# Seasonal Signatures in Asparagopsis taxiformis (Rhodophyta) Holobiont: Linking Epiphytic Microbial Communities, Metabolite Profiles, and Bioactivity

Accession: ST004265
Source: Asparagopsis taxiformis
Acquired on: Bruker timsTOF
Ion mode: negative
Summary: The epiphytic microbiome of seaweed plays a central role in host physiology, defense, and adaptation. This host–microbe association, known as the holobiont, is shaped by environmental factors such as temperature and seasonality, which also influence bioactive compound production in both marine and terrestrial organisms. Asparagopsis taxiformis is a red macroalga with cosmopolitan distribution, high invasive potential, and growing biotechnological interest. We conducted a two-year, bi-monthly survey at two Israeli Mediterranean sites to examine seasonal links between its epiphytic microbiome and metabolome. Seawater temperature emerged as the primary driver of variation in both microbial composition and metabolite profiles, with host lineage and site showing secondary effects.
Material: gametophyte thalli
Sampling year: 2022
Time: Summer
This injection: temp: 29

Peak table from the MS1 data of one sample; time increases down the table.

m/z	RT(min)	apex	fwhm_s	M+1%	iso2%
264.9259	2.86	1.5e3	32	-	-
141.0171	3.07	3.6e3	204	-	-
322.8631	3.07	1.4e3	7	-	-
194.9061	3.29	2.2e3	113	-	-
246.9266	3.46	3.7e3	37	-	-
288.8875	3.49	2.4e3	157	-	-
262.9077	3.49	1.2e3	6	-	-
264.9258	3.60	1.4e3	25	-	-
262.9075	3.63	1.6e3	11	-	-
228.8332	3.72	1.4e3	22	-	-
222.9152	3.77	4.3e3	225	-	-
120.9100	3.80	1.4e3	8	-	-
294.8438	3.82	1.8e3	36	-	-
292.8461	3.82	1.4e3	46	-	-
394.8513	3.87	2.3e3	181	-	-
328.8798	3.89	3.2e3	146	-	-
338.8343	3.92	1.2e3	10	-	-
434.8444	3.97	1.3e3	28	-	-
204.9139	3.99	1.2e3	10	-	-
262.9080	4.04	1.1e3	6	-	-
372.8234	4.08	3.5e3	22	-	-
398.7563	4.13	1.6e3	8	-	-
416.6806	4.16	1.6e3	42	-	-
100.9859	4.21	1.5e3	29	-	-
418.6785	4.23	2.1e3	56	-	-
420.6766	4.25	1.9e3	32	-	-
420.1879	4.30	3.5e3	6	-	-
406.7245	4.32	1.4e3	9	-	-
466.6649	4.35	4.0e3	30	-	-
464.6669	4.40	3.6e3	31	-	-
400.8686	4.40	2.1e3	111	-	-
372.8232	4.40	1.6e3	6	-	-
468.6624	4.40	1.4e3	20	-	-
276.7999	4.49	1.2e3	10	-	-
680.4876	4.51	3.1e3	6	-	-
255.2334	4.51	1.5e3	18	-	-
596.5655	4.52	3.3e3	7	-	-
682.4859	4.52	3.1e3	5	-	-
678.4907	4.52	2.9e3	5	-	-
602.5609	4.52	2.8e3	6	-	-
554.5736	4.52	2.5e3	5	-	-
510.5868	4.54	2.6e3	12	-	-
508.5895	4.54	2.5e3	13	-	-
512.5852	4.54	1.3e3	5	-	-
320.7597	4.56	1.9e3	13	-	-
440.7287	4.57	2.3e3	9	-	-
322.7578	4.57	2.1e3	17	-	-
434.8447	4.57	1.4e3	12	-	-
288.8867	4.57	1.2e3	10	-	-
312.9148	4.59	1.8e3	96	-	-
480.6594	4.59	1.7e3	4	-	-
472.6677	4.61	2.3e3	12	-	-
144.0457	4.61	2.2e3	14	-	-
438.7306	4.61	2.1e3	11	-	-
395.8550	4.61	1.6e3	12	-	-
364.7314	4.70	3.1e3	14	-	-
366.7298	4.70	3.0e3	15	-	-
378.7472	4.72	1.8e3	11	-	-
120.0219	4.72	1.5e3	9	-	-
380.7448	4.74	1.7e3	9	-	-
162.9602	4.74	1.3e3	11	-	-
151.0402	4.75	1.4e3	10	-	-
392.7629	4.75	1.2e3	6	-	-
434.7532	4.77	2.2e3	7	-	-
118.9118	4.77	2.0e3	175	-	-
436.7517	4.77	1.9e3	6	-	-
100.9860	4.77	1.4e3	10	-	-
550.6515	4.79	3.2e3	5	-	-
554.6474	4.79	3.1e3	5	-	-
120.9097	4.81	2.1e3	158	-	-
318.8468	4.83	2.8e3	9	-	-
204.9134	4.83	1.5e3	48	-	-
344.9164	4.85	2.0e3	9	-	-
422.8912	4.87	1.4e3	6	-	-
467.6745	4.89	2.5e3	6	-	-
329.7271	4.89	1.7e3	17	-	-
465.6763	4.89	1.5e3	6	-	-
332.7195	4.92	3.3e3	23	-	-
116.8932	4.92	2.6e3	24	-	-
253.1453	4.92	2.1e3	14	-	-
114.8957	4.94	1.8e3	21	-	-
244.8281	4.96	2.2e3	26	-	-
292.8462	4.99	1.4e3	35	-	-
182.9891	4.99	1.3e3	19	-	-
346.9150	4.99	1.2e3	8	-	-
452.6629	5.01	2.2e3	8	-	-
450.6648	5.01	1.5e3	6	-	-
310.0937	5.03	2.0e3	7	-	-
591.6125	5.03	1.6e3	22	-	-
184.8830	5.03	1.0e3	10	-	-
154.1239	5.05	2.8e3	7	-	-
514.7449	5.05	2.5e3	10	-	-
255.1605	5.05	2.1e3	11	-	-
138.8753	5.05	1.2e3	22	-	-
516.7430	5.08	2.3e3	9	-	-
299.0452	5.08	2.0e3	24	-	-
564.5981	5.10	1.7e3	5	-	-
562.5988	5.10	1.3e3	8	-	-
618.5917	5.10	1.2e3	9	-	-
565.5935	5.14	2.9e3	6	-	-
326.0885	5.14	2.7e3	10	-	-
563.5953	5.14	2.5e3	8	-	-
348.7370	5.18	2.9e3	12	-	-
379.0418	5.18	2.8e3	5	-	-
335.0520	5.18	2.8e3	10	-	-
346.7389	5.18	2.7e3	12	-	-
450.7681	5.18	2.7e3	7	-	-
448.7705	5.18	2.1e3	7	-	-
140.9194	5.18	1.9e3	102	-	-
462.8050	5.18	1.9e3	12	-	-
460.8081	5.18	1.7e3	10	-	-
528.6625	5.21	1.5e3	5	-	-
615.5795	5.23	4.7e3	8	-	-
318.7417	5.23	1.8e3	5	-	-
558.6727	5.25	2.0e3	8	-	-
556.6753	5.25	2.0e3	21	-	-
516.6800	5.25	1.6e3	5	-	-
226.8741	5.25	1.4e3	24	-	-
393.1130	5.28	2.7e3	9	-	-
388.7484	5.28	2.4e3	13	-	-
257.1765	5.28	1.8e3	15	-	-
196.0617	5.28	1.5e3	12	-	-
377.6727	5.28	1.2e3	24	-	-
221.0676	5.30	2.7e3	35	-	-
390.7472	5.30	2.3e3	11	-	-
142.9174	5.30	2.0e3	102	-	-
396.7229	5.30	1.9e3	7	-	-
240.7520	5.30	1.7e3	12	-	-
392.6815	5.30	1.6e3	30	-	-
238.7538	5.30	1.6e3	9	-	-
358.9329	5.30	1.5e3	7	-	-
428.7445	5.30	1.2e3	7	-	-
347.9740	5.34	4.0e3	7	-	-
663.5772	5.36	2.2e3	7	-	-
388.6860	5.36	1.5e3	26	-	-
540.5445	5.39	3.5e3	7	-	-
538.5464	5.39	3.3e3	7	-	-
261.0601	5.39	2.4e3	28	-	-
665.5739	5.39	1.7e3	5	-	-
492.6595	5.39	1.3e3	5	-	-
478.7462	5.41	3.7e3	10	-	-
333.2108	5.41	3.2e3	12	-	-
498.1264	5.41	2.7e3	8	-	-
476.7478	5.41	2.1e3	13	-	-
480.7443	5.41	2.0e3	9	-	-
434.6920	5.41	2.0e3	38	-	-
623.5179	5.41	1.8e3	7	-	-
602.5137	5.41	1.3e3	14	-	-
418.6781	5.43	4.5e3	40	-	-
440.1822	5.43	4.1e3	8	-	-
500.1250	5.43	3.2e3	7	-	-
432.6941	5.43	2.6e3	30	-	-
345.9582	5.43	2.4e3	7	-	-
436.7350	5.43	2.4e3	27	-	-
310.7578	5.43	2.1e3	36	-	-
424.7333	5.43	1.7e3	5	-	-
230.8312	5.45	4.5e3	39	-	-
448.6455	5.45	2.0e3	8	-	-
369.6802	5.45	1.7e3	30	-	-
276.8195	5.45	1.4e3	18	-	-
436.6889	5.45	1.2e3	11	-	-
268.8280	5.48	4.2e3	10	-	-
394.7253	5.48	4.2e3	7	-	-
315.1584	5.48	4.1e3	6	-	-
486.6701	5.48	3.6e3	6	-	-
598.6846	5.48	2.6e3	10	-	-
270.8262	5.48	2.6e3	10	-	-
266.8303	5.48	2.5e3	10	-	-
392.7274	5.48	2.2e3	17	-	-
390.6838	5.48	2.2e3	38	-	-
600.6831	5.48	2.0e3	6	-	-
308.7597	5.48	2.0e3	40	-	-
396.7239	5.48	1.9e3	7	-	-
510.6703	5.48	1.8e3	10	-	-
612.5659	5.48	1.5e3	6	-	-
530.6612	5.51	4.6e3	7	-	-
478.6614	5.51	4.0e3	10	-	-
460.6706	5.51	3.7e3	11	-	-
416.6803	5.51	3.7e3	40	-	-
546.6724	5.51	3.0e3	14	-	-
548.6702	5.51	2.9e3	18	-	-
462.6691	5.51	2.8e3	11	-	-
446.7552	5.51	2.5e3	6	-	-
638.5131	5.51	2.4e3	7	-	-
646.5054	5.51	2.1e3	6	-	-
448.7535	5.51	1.9e3	14	-	-
400.7320	5.51	1.9e3	9	-	-
560.5846	5.51	1.8e3	8	-	-
398.7337	5.51	1.8e3	6	-	-
562.5835	5.51	1.5e3	13	-	-
508.6717	5.51	1.4e3	7	-	-
406.7157	5.53	2.7e3	7	-	-
408.7131	5.53	2.6e3	7	-	-
453.8454	5.53	1.7e3	6	-	-
420.6762	5.55	3.1e3	32	-	-
488.5992	5.55	3.0e3	8	-	-
498.5885	5.55	2.7e3	10	-	-
412.6680	5.55	1.8e3	5	-	-
524.6678	5.55	1.8e3	14	-	-
274.8213	5.55	1.8e3	44	-	-
347.1252	5.57	2.7e3	13	-	-
430.6962	5.57	1.8e3	33	-	-
476.7222	5.57	1.3e3	9	-	-
671.5041	5.59	3.8e3	9	-	-
504.6801	5.59	3.2e3	19	-	-
673.5021	5.59	2.5e3	9	-	-
669.5057	5.59	2.4e3	8	-	-
570.6887	5.59	2.4e3	25	-	-
439.6791	5.59	2.2e3	5	-	-
520.7636	5.59	1.6e3	8	-	-
440.6803	5.59	1.6e3	5	-	-
414.6828	5.59	1.4e3	19	-	-
442.6786	5.62	2.6e3	7	-	-
502.6453	5.62	2.4e3	12	-	-
594.6581	5.62	2.2e3	6	-	-
568.6763	5.62	2.1e3	22	-	-
590.5954	5.62	2.1e3	15	-	-
592.5932	5.62	1.9e3	6	-	-
566.6765	5.64	1.2e3	15	-	-
546.6369	5.66	4.6e3	8	-	-
496.7295	5.66	3.9e3	10	-	-
494.7311	5.66	3.0e3	12	-	-
520.6698	5.66	2.2e3	26	-	-
566.7977	5.66	1.9e3	6	-	-
572.6871	5.66	1.4e3	15	-	-
398.6698	5.68	4.6e3	8	-	-
402.6656	5.68	4.4e3	9	-	-
544.6391	5.68	4.2e3	9	-	-
723.5283	5.68	4.1e3	5	-	-
731.5199	5.68	3.4e3	5	-	-
442.6417	5.68	2.9e3	7	-	-
498.7265	5.68	2.3e3	8	-	-
698.5000	5.68	2.1e3	19	-	-
498.6041	5.68	1.9e3	5	-	-
560.8042	5.68	1.8e3	5	-	-
492.6313	5.68	1.8e3	8	-	-
161.1004	5.68	1.5e3	25	-	-
292.8458	5.68	1.4e3	14	-	-
226.8743	5.68	1.1e3	12	-	-
444.6394	5.70	4.2e3	8	-	-
195.1393	5.70	3.7e3	8	-	-
239.1292	5.70	3.6e3	8	-	-
446.6383	5.70	3.2e3	7	-	-
490.6201	5.70	2.7e3	8	-	-
524.6819	5.70	2.3e3	20	-	-
480.7340	5.70	2.1e3	5	-	-
452.7422	5.70	1.9e3	7	-	-
548.6339	5.70	1.8e3	5	-	-
471.6873	5.72	4.7e3	9	-	-
387.7652	5.72	4.3e3	9	-	-
389.7630	5.72	3.6e3	11	-	-
547.6192	5.72	2.6e3	8	-	-
285.0884	5.72	2.5e3	5	-	-
553.6117	5.72	2.5e3	7	-	-
454.7406	5.72	1.9e3	7	-	-
250.7536	5.75	4.3e3	9	-	-
252.7520	5.75	3.1e3	11	-	-
372.7363	5.75	2.9e3	7	-	-
370.7381	5.75	2.8e3	7	-	-
424.7078	5.75	2.7e3	9	-	-
298.9204	5.75	2.7e3	6	-	-
402.7465	5.75	2.5e3	17	-	-
300.9182	5.75	2.2e3	6	-	-
320.9632	5.75	2.0e3	7	-	-
458.6562	5.77	3.3e3	11	-	-
460.6550	5.77	3.3e3	11	-	-
638.5813	5.77	3.2e3	6	-	-
430.7422	5.77	2.8e3	11	-	-
383.8386	5.77	2.8e3	7	-	-
676.6306	5.77	2.2e3	5	-	-
422.7099	5.77	2.2e3	10	-	-
636.5833	5.77	2.1e3	6	-	-
640.5797	5.77	2.1e3	5	-	-
722.6356	5.77	2.0e3	5	-	-
558.6559	5.77	1.8e3	7	-	-
588.5990	5.77	1.8e3	17	-	-
556.6566	5.77	1.8e3	11	-	-
328.8801	5.77	1.5e3	35	-	-
512.6651	5.79	3.2e3	8	-	-
428.7441	5.79	2.5e3	16	-	-
388.7484	5.79	2.2e3	5	-	-
678.6275	5.79	2.1e3	5	-	-
554.8305	5.79	1.9e3	7	-	-
674.5976	5.79	1.8e3	6	-	-
672.6007	5.79	1.5e3	7	-	-
472.6537	5.81	4.6e3	10	-	-
431.0480	5.81	4.0e3	6	-	-
626.5818	5.81	3.2e3	6	-	-
552.8317	5.81	1.9e3	7	-	-
616.5922	5.83	4.5e3	8	-	-
614.5946	5.83	4.3e3	7	-	-
618.5916	5.83	2.7e3	14	-	-
612.5966	5.83	2.6e3	6	-	-
546.7702	5.83	2.1e3	6	-	-
570.7272	5.85	3.4e3	5	-	-
562.7348	5.85	3.0e3	5	-	-
562.5829	5.85	2.0e3	6	-	-
560.5856	5.87	1.7e3	6	-	-
522.7433	5.89	4.1e3	11	-	-
450.6526	5.89	3.7e3	10	-	-
546.5895	5.89	3.6e3	10	-	-
550.5643	5.89	2.5e3	4	-	-
592.5793	5.89	2.1e3	10	-	-
422.8095	5.89	1.9e3	5	-	-
518.7470	5.91	3.7e3	13	-	-
444.6580	5.91	3.7e3	10	-	-
548.5869	5.91	2.4e3	11	-	-
594.5769	5.91	2.1e3	10	-	-
242.8304	5.91	2.0e3	8	-	-
518.6427	5.93	4.8e3	10	46	-
582.5914	5.93	3.6e3	6	-	-
340.8490	5.93	3.6e3	6	-	-
576.5968	5.93	3.4e3	7	-	-
646.6042	5.93	2.3e3	14	-	-
539.0473	5.93	1.5e3	4	-	-
600.4977	5.94	4.0e3	6	-	-
598.5003	5.94	2.9e3	5	-	-
329.1148	5.94	2.2e3	11	-	-
644.6059	5.94	1.9e3	6	-	-
504.6791	5.94	1.8e3	4	-	-
602.4961	5.96	3.0e3	5	-	-
582.7267	5.96	2.7e3	5	-	-
584.7236	5.96	2.6e3	5	-	-
580.7298	5.96	2.4e3	4	-	-
648.6030	5.96	2.3e3	12	-	-
411.0392	5.96	2.2e3	8	-	-
524.6837	5.96	2.0e3	7	-	-
570.6738	5.96	1.5e3	5	-	-
228.8135	5.98	4.8e3	207	-	-
650.5996	5.98	2.4e3	5	-	-
562.6328	5.98	2.2e3	4	-	-
167.1081	5.98	2.0e3	4	-	-
409.0411	5.98	2.0e3	7	-	-
439.8288	5.98	1.7e3	4	-	-
550.6807	5.98	1.5e3	12	-	-
516.7464	6.00	2.1e3	11	-	-
474.7497	6.00	2.0e3	8	-	-
552.6791	6.00	2.0e3	30	-	-
476.7483	6.00	1.8e3	7	-	-
239.1293	6.01	3.6e3	8	-	-
360.7544	6.01	3.6e3	10	-	-
188.9057	6.01	1.8e3	72	-	-
554.6769	6.01	1.8e3	24	-	-
634.6011	6.01	1.2e3	7	-	-
362.7525	6.03	3.5e3	11	-	-
255.1605	6.03	3.0e3	10	-	-
364.7498	6.03	2.2e3	7	-	-
714.5287	6.05	3.6e3	17	-	-
156.9437	6.05	1.2e3	10	-	-
373.1410	6.07	4.8e3	9	-	-
716.5264	6.07	2.9e3	17	-	-
650.5795	6.07	1.7e3	11	-	-
506.6715	6.07	1.4e3	5	-	-
710.5287	6.07	1.4e3	9	-	-
218.9320	6.10	4.3e3	7	-	-
227.1293	6.10	4.1e3	6	-	-
714.5287	6.10	3.6e3	17	-	-
412.7258	6.10	3.4e3	6	-	-
718.5260	6.10	1.3e3	8	-	-
648.4848	6.12	3.8e3	5	-	-
646.4872	6.12	3.8e3	5	-	-
712.5305	6.12	2.6e3	19	-	-
388.0042	6.12	1.9e3	5	-	-
209.1554	6.12	1.5e3	5	-	-
211.1711	6.14	3.4e3	6	-	-
524.6686	6.14	3.1e3	12	-	-
684.5034	6.14	2.7e3	8	-	-
730.5255	6.14	1.2e3	9	-	-
670.6263	6.14	1.2e3	9	-	-
206.9301	6.16	4.1e3	6	-	-
208.9282	6.16	3.9e3	6	-	-
284.9542	6.16	2.4e3	8	-	-
526.6643	6.16	1.6e3	6	-	-
568.6758	6.16	1.5e3	8	-	-
554.6135	6.19	4.5e3	7	-	-
412.7720	6.19	4.3e3	8	-	-
410.7738	6.19	4.3e3	7	-	-
602.5983	6.19	4.2e3	11	-	-
558.6085	6.19	3.4e3	7	-	-
508.6595	6.19	2.9e3	10	-	-
696.5029	6.19	2.5e3	12	-	-
206.1555	6.22	4.5e3	8	-	-
440.7665	6.22	3.9e3	10	-	-
438.7681	6.22	3.6e3	7	-	-
378.7474	6.22	3.3e3	7	-	-
604.5961	6.22	2.7e3	8	-	-
600.6026	6.22	2.6e3	7	-	-
506.6611	6.22	2.4e3	10	-	-
366.7295	6.22	2.1e3	7	-	-
414.6835	6.22	1.2e3	13	-	-
320.7419	6.26	3.7e3	8	-	-
542.6950	6.26	3.5e3	6	-	-
318.7436	6.26	3.4e3	9	-	-
259.1921	6.26	3.2e3	25	-	-
634.5850	6.26	3.1e3	9	-	-
620.4909	6.26	2.8e3	11	-	-
618.4921	6.26	2.3e3	8	-	-
544.6932	6.26	2.2e3	6	-	-
242.8304	6.26	1.9e3	15	-	-
246.8263	6.26	1.8e3	13	-	-
